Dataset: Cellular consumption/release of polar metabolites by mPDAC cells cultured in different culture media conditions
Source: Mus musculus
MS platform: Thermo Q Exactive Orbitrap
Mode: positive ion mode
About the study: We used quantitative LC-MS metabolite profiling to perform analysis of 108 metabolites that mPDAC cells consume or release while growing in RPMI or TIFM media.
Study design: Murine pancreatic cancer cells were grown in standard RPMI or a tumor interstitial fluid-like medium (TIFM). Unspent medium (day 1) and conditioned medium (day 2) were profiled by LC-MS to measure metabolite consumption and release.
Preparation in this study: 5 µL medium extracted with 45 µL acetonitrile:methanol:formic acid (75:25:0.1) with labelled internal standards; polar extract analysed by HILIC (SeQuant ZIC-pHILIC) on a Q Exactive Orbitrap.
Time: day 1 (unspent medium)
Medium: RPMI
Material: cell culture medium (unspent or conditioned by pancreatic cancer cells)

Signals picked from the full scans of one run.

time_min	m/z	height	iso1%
5.42	144.081	4.1e5	-
5.42	277.167	1.7e5	-
5.42	315.159	1.3e5	-
5.42	107.049	1.2e5	-
5.42	168.069	1.1e5	-
5.42	161.107	9.3e4	-
5.42	159.503	9.1e4	-
5.42	487.990	8.8e4	-
5.42	214.181	8.0e4	-
5.42	294.445	7.9e4	-
5.42	211.764	6.0e4	-
5.42	126.067	5.5e4	-
5.42	182.118	5.4e4	-
5.42	146.713	5.3e4	-
5.42	94.785	5.2e4	-
5.42	79.115	4.9e4	-
5.42	111.505	4.4e4	-
5.44	377.175	3.9e5	19
5.44	244.064	2.2e5	-
5.44	77.039	2.1e5	-
5.44	237.137	1.7e5	-
5.44	250.043	1.3e5	-
5.44	865.323	1.2e5	-
5.44	668.683	1.2e5	-
5.44	264.160	1.1e5	-
5.44	331.166	1.1e5	-
5.44	176.092	1.0e5	-
5.44	98.824	7.6e4	-
5.44	173.129	6.8e4	-
5.44	271.362	6.6e4	-
5.44	104.427	6.5e4	-
5.44	437.020	6.0e4	-
5.44	85.209	5.4e4	-
5.44	113.241	5.1e4	-
5.44	115.986	5.0e4	-
5.44	115.989	4.9e4	-
5.46	149.060	5.5e5	-
5.46	118.065	4.6e5	-
5.46	128.108	4.5e5	-
5.46	210.051	3.9e5	-
5.46	159.561	2.2e5	-
5.46	91.054	1.9e5	-
5.46	523.459	1.1e5	-
5.46	169.094	1.1e5	-
5.46	397.111	1.0e5	-
5.46	148.076	9.7e4	-
5.46	128.709	7.8e4	-
5.46	701.630	7.0e4	-
5.46	115.979	7.0e4	-
5.46	119.328	6.9e4	-
5.46	209.154	6.6e4	-
5.46	224.129	6.6e4	-
5.46	232.648	6.4e4	-
5.46	360.171	6.4e4	-
5.46	212.165	6.4e4	-
5.46	115.618	5.9e4	-
5.46	556.364	5.8e4	-
5.46	81.207	5.8e4	-
5.46	121.900	5.5e4	-
5.46	81.562	5.1e4	-
5.46	89.217	4.9e4	-
5.48	103.054	3.7e5	-
5.48	166.075	3.4e5	-
5.48	166.113	1.8e5	-
5.48	166.055	1.8e5	-
5.48	199.170	1.3e5	-
5.48	172.076	1.3e5	-
5.48	255.207	1.2e5	-
5.48	135.076	1.2e5	-
5.48	171.077	1.0e5	-
5.48	225.124	1.0e5	-
5.48	504.425	9.7e4	-
5.48	350.414	9.0e4	-
5.48	242.159	8.9e4	-
5.48	120.086	8.9e4	-
5.48	204.107	8.5e4	-
5.48	103.087	8.1e4	-
5.48	380.338	7.6e4	-
5.48	165.626	7.3e4	-
5.48	506.439	6.6e4	-
5.48	237.908	6.4e4	-
5.48	256.783	6.0e4	-
5.48	158.611	5.9e4	-
5.48	125.920	5.1e4	-
5.48	152.945	4.9e4	-
5.48	320.607	4.7e4	-
5.48	117.451	4.5e4	-
5.50	208.117	4.5e5	-
5.50	424.004	9.8e4	-
5.50	350.419	8.3e4	-
5.50	263.136	7.7e4	-
5.50	159.624	7.4e4	-
5.50	287.219	7.4e4	-
5.50	115.958	7.4e4	-
5.50	85.214	7.3e4	-
5.50	104.062	7.2e4	-
5.50	216.144	6.5e4	-
5.50	130.864	5.7e4	-
5.50	169.098	5.6e4	-
5.50	74.852	5.4e4	-
5.50	88.810	5.0e4	-
5.52	208.138	1.1e5	-
5.52	183.106	8.5e4	-
5.52	335.093	8.1e4	-
5.52	246.171	6.6e4	-
5.52	138.051	6.3e4	-
5.52	98.832	4.7e4	-
5.52	121.078	4.7e4	-
5.52	246.134	4.6e4	-
5.54	384.323	2.1e5	-
5.54	115.996	6.5e4	-
5.54	283.166	6.4e4	-
5.54	384.582	6.2e4	-
5.54	522.874	6.0e4	-
5.56	165.076	4.4e5	-
5.56	312.112	2.1e5	-
5.56	247.140	8.6e4	-
5.56	89.079	6.2e4	-
5.56	294.102	5.6e4	-
5.56	100.076	5.6e4	-
5.56	271.427	5.0e4	-
5.58	166.068	1.6e5	-
5.58	159.565	1.5e5	-
5.58	184.118	1.4e5	-
5.58	191.165	8.5e4	-
5.58	139.098	7.4e4	-
5.58	215.103	6.0e4	-
5.58	364.343	5.8e4	-
5.58	205.119	5.7e4	-
5.58	256.781	5.6e4	-
5.60	496.422	6.0e4	-
5.60	128.082	5.9e4	-
5.60	227.139	4.3e4	-
5.62	145.118	2.0e5	-
5.62	187.058	1.6e5	-
5.62	146.082	1.1e5	-
5.62	187.108	6.1e4	-
5.62	114.092	5.1e4	-
5.62	163.076	4.5e4	-
5.64	189.074	4.0e5	-
5.64	192.143	1.2e5	-
5.64	177.124	8.9e4	-
5.64	106.536	7.9e4	-
5.64	222.113	6.5e4	-
5.64	256.175	5.1e4	-
5.64	218.139	5.0e4	-
5.66	135.067	1.0e5	-
5.66	266.183	6.4e4	-
5.66	701.630	5.2e4	-
5.68	398.129	9.2e4	-
5.68	294.207	7.3e4	-
5.68	444.896	5.0e4	-
5.68	318.301	4.8e4	-
5.70	294.142	2.1e5	-
5.70	656.893	7.4e4	-
5.70	294.108	6.1e4	-
5.70	210.127	5.6e4	-
5.70	215.139	5.2e4	-
5.70	238.200	5.2e4	-
5.72	233.112	2.3e5	-
5.72	142.123	6.6e4	-
5.72	463.920	4.8e4	-
5.72	192.139	4.6e4	-
5.74	258.134	4.7e5	-
5.74	274.142	4.3e5	-
5.74	216.135	1.4e5	-
5.74	397.198	7.7e4	-
5.74	157.170	6.6e4	-
5.74	211.170	6.4e4	-
5.74	169.098	5.7e4	-
5.74	228.233	5.4e4	-
5.74	104.067	5.0e4	-
5.74	159.621	5.0e4	-
5.74	496.422	4.9e4	-
5.74	278.163	4.3e4	-
5.76	316.137	4.3e5	19
5.76	248.150	2.6e5	14
5.76	73.538	1.6e5	-
5.76	149.083	1.1e5	-
5.76	372.133	8.0e4	-
5.76	199.108	6.7e4	-
5.76	668.187	6.6e4	-
5.76	181.100	6.5e4	-
5.76	320.109	6.4e4	-
5.76	137.995	4.4e4	-
5.76	98.824	4.2e4	-
5.78	320.152	6.2e4	-
5.78	338.119	5.9e4	-
5.78	167.043	4.8e4	-
5.78	340.649	4.8e4	-
5.78	540.448	4.4e4	-
5.80	230.139	5.5e5	-
5.80	294.173	3.4e5	-
5.80	662.513	7.1e4	-
5.80	213.160	6.4e4	-
5.80	120.056	4.6e4	-
5.82	189.089	2.2e5	-
5.82	344.228	6.1e4	-
5.84	307.142	4.5e5	-
5.84	142.057	2.2e5	-
